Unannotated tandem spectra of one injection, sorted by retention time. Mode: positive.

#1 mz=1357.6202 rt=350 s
1297.5413 100
1238.5294 44
1177.4982 42
129.0682 41
1237.5215 41
1352.6191 32
1117.4929 31
1299.5294 30
1298.5521 29
556.3303 29
1353.6083 29
1057.4615 28
1178.4984 27
1239.5383 26
937.4227 26
735.3810 24
233.1298 22
130.0731 22
1354.6130 20
285.1617 19
393.2097 19
997.4422 19

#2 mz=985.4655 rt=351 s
167.0851 100
303.2097 91
981.4789 91
145.1017 80
905.4218 75
904.4127 73
131.0837 71
363.2286 69
179.0875 68
183.1150 65
925.4096 65
129.0703 64
505.2581 64
565.2830 61
625.3012 61
105.0714 60
119.0866 60
159.0759 59
745.3280 59
223.1454 56
983.4324 56
141.0699 55

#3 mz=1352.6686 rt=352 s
1237.5192 100
1297.5558 79
1177.5074 41
1117.4725 38
329.1824 35
495.2825 35
213.1321 34
195.1189 33
271.1402 32
1238.5432 32
335.2033 32
259.1455 29
417.2500 29
437.2500 27
616.3289 27
1298.5659 27
295.1592 26
1298.5265 26
1068.8671 25
1178.5128 25
243.9198 25
325.1947 25

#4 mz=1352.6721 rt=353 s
1177.5126 100
1237.5166 96
1297.5684 92
1298.5441 90
1117.4912 82
1118.4800 80
1238.5238 74
1299.5485 63
251.1681 59
735.3622 59
217.0995 55
311.1805 51
477.2563 51
195.1015 49
257.1273 49
783.7750 49
1202.1798 49
133.1021 47
230.1635 47
261.1571 47
538.5588 47
651.3542 47

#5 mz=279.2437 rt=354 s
95.0845 100
123.1175 72
109.1010 70
173.1318 69
137.1302 66
261.2180 56
147.1159 44
209.1528 44
223.1662 39
179.1445 36
161.1329 31
133.1004 29
181.1236 29
195.1358 29
210.1574 29
107.0857 28
135.1166 26
219.2157 26
159.1152 25
187.1498 25
110.1040 24
163.1447 24

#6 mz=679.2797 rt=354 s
337.1041 100
365.1350 70
338.1064 26
317.1786 11
366.1370 10
337.1975 9
335.1880 8
677.3396 8
357.2974 7
677.3260 7
353.2023 7
339.1176 6
103.0729 5
119.0835 5
105.0309 5
343.1696 5
167.0010 5
362.1380 5
338.1975 4
367.1435 4
675.2800 4
508.2860 4

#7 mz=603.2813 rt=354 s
365.1365 100
261.1087 98
262.1113 24
366.1347 20
109.0649 13
367.1375 11
578.6820 9
263.1074 9
229.1391 8
443.0765 8
105.0366 7
434.2168 7
436.2431 7
269.1380 7
189.1104 7
188.1463 6
245.1386 6
306.2058 6
330.1457 6
429.2033 6
431.2366 6
155.0359 6

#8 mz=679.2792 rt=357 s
337.1035 100
365.1358 87
338.1075 25
366.1410 24
339.1152 8
367.1468 7
367.1980 6
269.1054 5
467.2115 5
107.0860 5
167.0739 5
487.3335 5
199.0934 5
390.1245 5
411.2050 5
411.2937 5
105.0688 4
129.0659 4
559.2606 4
99.0829 4
203.0236 4
261.1572 4

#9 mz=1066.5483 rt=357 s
990.4596 100
181.0992 87
989.4609 85
771.3547 71
651.3146 65
509.2929 64
143.0861 63
207.1171 63
195.1182 61
389.2473 57
129.0708 55
205.1102 54
197.1300 53
891.3970 53
247.1417 52
991.4769 52
273.1623 51
95.0840 49
157.0973 49
245.1296 48
117.0698 47
206.1105 46

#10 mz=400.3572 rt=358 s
355.1452 100
190.1317 74
398.2091 71
300.2780 68
319.1203 66
241.2132 63
195.1071 58
385.3517 58
243.1719 55
105.0301 53
186.1416 53
286.1122 53
329.1927 53
338.2406 53
343.2654 53
135.1146 50
223.2123 50
243.1223 50
271.2167 50
381.2975 50
382.3248 50
341.2736 39

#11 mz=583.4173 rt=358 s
574.8735 100
133.0872 98
233.1942 88
581.3635 72
581.4022 62
365.1623 59
577.3580 54
121.0671 48
147.1229 48
451.2333 48
124.0820 46
365.1288 46
135.0822 44
159.1215 43
271.2003 43
580.7932 43
277.2136 41
283.1570 41
322.2503 41
575.3818 41
153.0690 39
343.2064 39

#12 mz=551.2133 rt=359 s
149.0596 100
193.0853 57
105.0343 45
150.0637 22
341.1006 15
106.0378 8
385.1299 5
342.1072 4
519.3232 4
163.0721 3
300.1055 3
199.1185 2
386.1363 2
441.1947 2
548.2504 2
143.0870 2
190.0959 2
239.0888 2
278.2163 2
549.3000 2
146.8576 2
295.1043 2

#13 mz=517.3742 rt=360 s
508.8433 100
509.3337 55
233.1888 42
511.8141 41
512.3120 20
121.0584 19
511.3176 18
509.8418 17
277.2210 16
452.7753 16
235.1416 14
95.0902 13
117.0546 13
472.6681 13
91.0526 13
122.0680 13
355.1213 13
117.0719 12
271.1674 12
274.1815 12
503.3102 12
177.1142 12

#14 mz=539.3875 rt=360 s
531.8692 100
531.3464 98
510.0037 89
530.8602 82
177.1109 64
525.3692 56
322.0487 53
121.0639 49
135.0798 47
261.1120 47
268.1341 47
300.1779 47
502.3605 47
395.9187 45
441.4036 45
533.8400 45
165.0894 44
222.1588 44
363.2079 44
497.3194 44
533.3333 44
111.0814 42

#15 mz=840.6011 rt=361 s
823.5375 100
233.1867 81
277.2133 74
133.0851 47
118.0765 46
119.0465 45
353.1866 45
145.1015 42
703.8693 40
824.5203 37
128.0648 31
298.6777 31
391.1852 31
583.3977 31
157.1000 30
725.7926 30
131.0841 29
149.0950 29
177.1195 29
259.1157 29
259.2142 29
121.0989 28

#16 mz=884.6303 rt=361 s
233.1882 100
119.0877 36
867.5724 25
135.0844 24
165.1022 23
665.3017 23
731.7347 23
737.3716 23
427.5034 23
106.0719 21
177.1251 21
516.2981 21
522.3473 21
572.8083 21
617.4315 21
121.1011 20
169.0835 20
193.0654 20
271.1313 20
277.2246 20
369.2160 20
205.1425 19

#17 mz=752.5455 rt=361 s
735.4859 100
121.0670 57
736.4834 50
177.1162 49
454.7310 39
424.2164 34
277.2198 33
119.0833 32
133.0821 32
280.1597 31
233.1907 30
365.1313 30
623.3651 30
351.1955 29
181.0869 27
144.0948 26
499.4676 26
109.0640 25
358.7687 25
480.6903 25
720.5948 25
165.0970 24

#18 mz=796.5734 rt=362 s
779.5112 100
121.0653 93
163.0859 83
366.1314 74
438.2174 69
147.1131 64
163.1128 64
455.2347 64
477.0484 64
621.7470 64
146.0899 62
792.3812 62
327.1174 60
557.2772 60
125.0606 57
143.0869 57
343.2907 57
497.7493 57
793.4674 57
151.1511 55
164.0741 55
223.0694 55

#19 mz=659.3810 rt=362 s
365.1359 100
366.1398 28
163.0718 12
105.0345 10
367.1424 10
317.2087 9
318.2169 9
639.4248 8
335.2129 7
370.1057 6
451.2877 6
303.1130 6
656.3513 6
357.1323 5
457.1399 5
470.2156 5
125.0583 5
186.0573 5
253.2202 5
355.2090 5
422.2693 5
211.0625 5

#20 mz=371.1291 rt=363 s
105.0331 100
163.0753 82
164.0794 16
253.0176 12
106.0377 11
177.0904 8
309.1002 8
295.0477 5
338.1342 5
369.1298 5
206.9921 4
357.0439 4
212.9860 4
293.0298 4
235.0014 4
297.0409 4
167.0188 4
310.0962 3
91.0544 3
187.0133 3
192.0114 3
272.0160 3

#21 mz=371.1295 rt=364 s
163.0754 100
105.0333 89
309.0943 19
106.0351 16
164.0790 14
369.1179 11
191.0083 10
368.1476 7
163.1069 7
181.0193 6
296.0547 5
311.0596 5
359.0490 5
264.9930 5
299.0039 5
253.0130 5
222.9835 4
209.0052 4
221.9959 4
308.0944 4
338.0269 4
339.2432 4

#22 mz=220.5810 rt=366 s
209.0647 100
105.0339 49
163.0757 48
197.0104 28
178.9985 27
218.0709 27
160.9889 25
215.0221 24
191.0502 16
164.0742 14
116.9987 13
200.0567 12
211.9678 9
178.0549 9
219.0662 9
161.1280 7
130.9953 7
180.0053 7
211.0238 7
211.0540 7
192.0501 7
147.9810 6

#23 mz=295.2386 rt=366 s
277.2157 100
151.1109 52
278.2181 32
259.2077 23
241.1969 15
147.1167 15
179.1420 15
133.1017 14
231.2077 13
249.2182 11
149.1334 10
161.1293 10
95.0883 9
125.0960 9
109.1006 9
123.1152 9
177.1275 9
242.1914 9
221.1494 8
260.2100 8
91.0507 8
135.0766 8

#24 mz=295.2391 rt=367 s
277.2155 100
151.1107 50
278.2188 27
231.2128 23
249.2161 23
179.1458 17
259.1989 17
147.1149 16
109.1003 16
175.1472 16
105.0704 13
152.1222 13
107.0853 11
165.1298 11
241.1942 11
133.0996 10
207.1306 10
293.2014 9
95.0840 9
131.0895 9
111.0877 9
161.1356 9

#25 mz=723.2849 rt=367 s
381.1109 100
382.1125 24
383.1111 11
362.1285 4
384.1075 3

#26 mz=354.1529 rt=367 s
105.0346 100
293.1277 52
199.0427 38
304.0708 38
223.1379 28
155.1051 26
321.2143 26
106.0370 23
332.2986 22
351.2015 21
164.0773 20
163.0750 18

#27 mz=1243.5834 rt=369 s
1063.4724 100
1183.5057 62
943.4205 61
823.3920 56
1123.4984 54
1185.5184 45
195.1154 37
1064.4791 37
1239.5803 34
129.0704 33
171.1152 32
622.3460 30
883.4079 30
1003.4310 30
381.2556 28
1184.5215 28
945.4188 26
145.0848 25
1125.4679 24
1124.4874 23
944.4337 23
285.1620 22

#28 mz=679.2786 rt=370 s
365.1360 100
337.1036 56
366.1385 29
338.1082 11
367.1411 5
337.1987 4
339.1129 2

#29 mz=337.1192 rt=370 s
105.0341 100
335.2483 91
201.0704 88
110.9753 84
134.1063 84
142.9919 66
216.1657 66
121.0180 62
214.9950 62
91.0544 59
168.8741 59
232.0556 59
315.7002 59
319.1965 59
330.2104 59
335.2189 50

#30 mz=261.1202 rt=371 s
165.1507 100
205.1937 96
149.1365 93
223.0992 93
154.0914 89
159.1159 85
97.0665 81
119.0964 81
217.9908 81
91.0563 78
217.1901 78
203.1752 74
165.1686 70
245.2267 48

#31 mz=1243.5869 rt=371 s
1063.4723 100
1239.5909 96
1185.5183 81
1183.4924 71
1123.5046 67
1124.4939 65
1238.6008 62
1004.4756 59
205.0930 58
943.4297 54
1064.4756 54
441.2762 52
502.2980 52
195.1195 51
561.3118 51
769.3538 48
1066.4944 48
259.1536 46
273.1562 46
781.3991 46
501.3064 43
743.3660 43

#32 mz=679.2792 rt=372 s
365.1358 100
337.1050 52
366.1398 30
338.1084 8
367.1433 8
339.1148 5
337.2148 4
677.4067 2
456.2776 2
141.1150 2
487.2286 2
526.6918 2
673.8892 2
197.1174 2
270.8106 2

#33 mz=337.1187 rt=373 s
335.1230 100
319.1924 21
335.2211 16
151.1194 15
208.2641 14
121.0967 13
152.9950 13
333.1374 13
127.1102 12
239.2467 12
295.1657 12
175.1534 12
263.2369 12
205.1168 11
223.0547 11
296.1607 11
297.2247 11
305.2251 11
288.9474 11
105.0280 10
145.0344 10
157.0327 10

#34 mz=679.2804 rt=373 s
365.1360 100
337.1034 37
366.1364 21
338.1097 6
367.1388 3
368.1553 2
159.1151 2
201.1324 2
177.1089 2
320.1923 2

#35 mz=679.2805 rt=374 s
365.1361 100
337.1030 42
366.1395 25
338.1072 10
367.1441 5
676.7945 2
345.1871 2
163.0734 2

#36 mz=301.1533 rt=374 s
245.0757 100
263.9955 91
239.1288 88
151.1462 85
275.1505 85
111.0771 82
155.1472 79
211.1291 77
286.1724 77
167.0676 74
205.1957 74
245.2282 74
268.2252 74
137.0908 71
163.0747 71
97.1017 68
137.1327 68
243.1686 68
220.1539 65
234.2172 65
133.1019 62
149.0318 62

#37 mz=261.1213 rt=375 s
257.1401 100
220.1362 78
199.0595 75
207.1408 72
183.1827 69
201.1860 69
137.1327 67
189.1648 67
239.1345 67
238.1775 64
259.1717 61
121.1032 58
127.1124 58
166.1641 58
124.0908 56
133.1134 56
149.1313 53
160.1275 53

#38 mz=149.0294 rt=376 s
121.0280 100
105.0337 56
122.0300 26
135.0843 11
121.9112 10
136.9767 10
93.0331 9
132.0007 9

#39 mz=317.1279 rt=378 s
149.0582 100
105.0331 35
133.0869 17
150.0618 13
169.1921 13
282.0534 11
195.0153 11
170.0311 11
89.0618 10
232.0405 10
248.9794 9
106.0391 9
131.0363 9
151.0990 8
175.0772 8
253.0717 8
260.0496 8
279.0541 8
161.1179 8
235.2378 8
223.2091 8
281.0425 8

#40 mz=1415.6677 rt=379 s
1355.5956 100
1295.5690 69
1235.5411 57
1356.5928 49
1411.6621 48
1357.5887 46
553.3374 41
1413.6151 41
119.0855 36
1237.4984 36
1412.6394 33
1115.4912 29
1055.4672 28
1176.5015 25
1236.5425 25
221.1227 23
274.1156 23
289.1874 23
708.3974 23
1056.4407 23
1296.5682 23
217.1139 22

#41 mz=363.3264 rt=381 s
163.0742 100
164.0788 81
243.1056 22
149.0221 15
195.1259 15
151.0982 15
173.1226 15
105.0361 14
165.0849 14
361.2399 14
137.1001 12
346.2977 12
106.0370 11
207.1064 11
276.1935 11
313.2565 11

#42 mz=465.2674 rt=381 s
385.2915 100
386.2979 53
463.2847 13
121.1021 13
387.3053 12
153.1033 10
288.1536 8
240.1086 8
249.2084 8
177.1109 7
188.1052 7
363.2798 7
444.3409 7
135.1098 7
173.1514 7
207.1723 7
426.1599 7
133.0823 7
223.0784 7
313.0138 7
373.3068 7
397.0073 7

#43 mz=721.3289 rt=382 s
379.1505 100
365.1350 81
380.1542 60
366.1386 25
163.0722 13
381.1559 13
705.4848 12
383.1492 10
143.0846 8
164.0869 8
469.0739 8
407.8287 7
541.2402 7
247.2099 7
296.9072 7
365.2700 7
423.1689 7
563.2264 7
169.1016 7
320.1888 7
372.6934 7
592.8005 7

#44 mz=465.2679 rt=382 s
385.2930 100
386.2951 18
111.0730 9
177.1106 9
211.1291 8
419.1725 8
429.3307 8
276.1539 8
225.1025 7
359.3152 7
410.1731 7
457.3102 7
151.0754 7
189.0036 7
195.1170 7
221.1316 7
289.2415 7
91.0506 7
133.1020 7
290.2197 7
323.1952 7
365.3208 7

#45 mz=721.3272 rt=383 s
379.1516 100
365.1336 39
380.1556 33
366.1351 26
705.4727 25
133.0859 12
381.1544 12
191.1418 11
295.1898 10
199.0932 9
719.3027 9
95.0844 8
243.0973 8
247.2071 8
131.0454 8
184.1152 8
538.7616 8
658.3757 8
693.0076 8
174.1235 8
223.1379 8
337.1168 8

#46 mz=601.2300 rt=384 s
365.1364 100
366.1367 58
233.0806 41
177.1126 36
261.1077 36
163.0730 34
194.0863 30
141.1150 28
599.3693 26
585.3926 25
201.1099 24
352.1599 23
594.9088 23
403.4277 22
583.4396 22
123.0476 21
400.1276 21
471.8860 21
594.4332 21
596.9002 21
164.0870 21
243.1532 21

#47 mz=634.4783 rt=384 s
337.1033 100
617.4224 39
335.2475 21
491.2792 21
338.1067 20
618.4283 20
319.2205 18
339.1508 16
619.4409 16
458.8806 15
268.9781 14
339.1080 14
221.1422 13
162.1341 13
139.0159 12
375.1812 12
107.0880 11
353.1915 11
442.3148 11
568.3202 11
573.4017 11
103.0546 11

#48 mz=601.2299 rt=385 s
365.1358 100
105.0334 16
366.1358 15
261.1102 13
322.2415 12
320.2217 11
191.1253 10
338.6940 10
221.2174 8
239.1299 8
291.1045 8
323.2274 8
409.2957 8
232.1272 8
461.2221 8
503.3862 8
598.7411 8
312.2440 7
183.2071 7
319.2369 7
333.2018 7
345.7527 7

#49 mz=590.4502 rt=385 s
573.3992 100
574.4023 42
447.2606 33
133.0861 29
571.3342 20
291.2294 16
313.2286 16
471.3074 16
379.1471 14
560.8600 14
292.2343 13
393.1896 13
162.0708 12
359.2078 12
575.3903 12
317.0903 12
95.0476 11
358.1516 11
121.0639 11
191.1061 11
315.1247 11
461.2007 11

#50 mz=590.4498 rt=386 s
573.3973 100
574.3998 40
133.0867 31
177.1107 25
575.4005 17
447.2518 17
265.1666 16
485.3416 16
221.1343 15
448.2715 12
247.2127 11
209.1193 10
379.1550 10
335.2579 9
255.1554 9
323.1831 9
351.8503 9
519.8873 8
170.0052 8
214.1824 8
484.6528 8
318.1853 8

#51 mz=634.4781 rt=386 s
617.4227 100
291.2365 34
337.0987 34
618.4374 29
247.2002 28
292.2437 26
491.2760 26
454.3456 25
309.1928 23
339.1532 23
99.0492 23
281.1626 20
445.2679 20
165.0913 20
327.1788 20
103.0789 19
320.6978 19
546.8407 19
133.0841 18
135.0799 18
145.1011 18
212.0999 18

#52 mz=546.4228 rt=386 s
529.3719 100
530.3785 42
403.2356 25
291.2330 23
467.3279 17
221.1378 16
121.0632 14
177.1102 14
247.2025 13
107.1189 11
336.2591 11
337.1045 11
114.9623 9
147.1035 9
266.2263 9
379.2103 9
517.1932 9
162.9733 8
227.1178 8
277.2256 8
306.1638 8
307.1876 8

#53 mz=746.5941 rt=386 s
175.0957 100
133.0847 92
236.1322 80
131.0818 63
729.5329 63
212.1445 61
744.5416 61
485.2860 57
114.1345 55
221.1395 55
309.1925 55
661.1950 53
572.3375 51
313.2708 49
372.1562 49
483.1963 49
543.7715 49
95.0832 47
194.9793 47
331.1869 47
519.8329 47
117.0896 45

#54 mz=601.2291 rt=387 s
365.1357 100
232.1314 52
594.4175 42
261.1122 37
105.0341 33
221.1380 33
321.2500 33
503.3286 31
597.9056 31
271.2623 29
593.9167 28
596.3900 28
117.0977 27
589.8978 27
598.4131 27
164.0760 25
353.2115 25
401.1716 24
598.8948 24
366.1388 23
133.0851 23
287.1805 23

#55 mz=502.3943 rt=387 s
407.3341 100
485.3459 96
424.3611 78
359.2065 70
133.0845 29
486.3474 28
291.2282 25
408.3363 22
360.2175 20
257.2531 14
221.1417 13
177.1130 12
209.1124 10
335.2542 10
253.1393 9
487.3489 8
91.0545 7
169.1197 7
245.2225 7
309.1003 7
109.0662 7
387.2547 7

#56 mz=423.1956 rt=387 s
420.2807 100
407.3369 71
421.2831 38
255.1383 35
421.2062 35
190.0959 34
250.1512 34
216.1541 33
326.2408 33
163.0748 30
180.9735 30
409.2998 30
241.9981 29
301.1392 29
371.2094 29
415.2629 29
133.0905 28
165.0895 28
198.9951 28
242.1992 28
268.9814 28
275.1933 28

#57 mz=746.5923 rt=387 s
744.5458 100
729.5291 91
730.5502 65
365.1318 61
357.1740 41
467.2284 41
573.4369 41
727.5088 41
240.0779 39
353.1942 39
402.2943 39
403.1722 39
578.7343 39
728.5045 39
499.0948 36
569.2307 36
109.0994 35
133.0882 35
147.1035 35
185.0932 35
197.1314 35
241.0463 35

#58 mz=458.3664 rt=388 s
315.1807 100
441.3201 49
442.3232 28
103.0569 12
316.1898 11
133.0885 11
443.3291 8
291.2242 8
247.2026 7
455.1910 7
318.0754 7
173.1567 6
327.1861 6
217.1931 6
438.2928 6
440.2973 6
343.2468 6
367.3312 6
118.0766 6
128.1458 5
141.0547 5
246.2199 5

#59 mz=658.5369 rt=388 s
365.1324 100
641.4877 93
642.4793 55
271.2616 50
656.4930 44
366.1473 42
453.3408 34
177.1129 32
459.2759 29
471.3291 29
264.0829 25
469.2851 25
262.9370 24
409.7988 24
313.2707 22
134.0911 21
135.1006 21
155.1035 21
358.2156 21
608.4330 21
148.1158 21
295.6854 21

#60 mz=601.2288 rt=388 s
365.1352 100
233.0767 38
194.0881 32
261.1107 32
163.0752 30
105.0314 26
133.0858 22
366.1408 22
265.1644 20
593.9253 20
149.0603 19
150.0618 19
164.0763 19
381.0912 17
221.1414 15
262.1026 15
502.8135 14
564.3973 13
594.4166 13
375.2004 12
415.2539 12
230.1875 11

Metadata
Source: Homo sapiens
Instrument: maXis
Material: skin swab
Data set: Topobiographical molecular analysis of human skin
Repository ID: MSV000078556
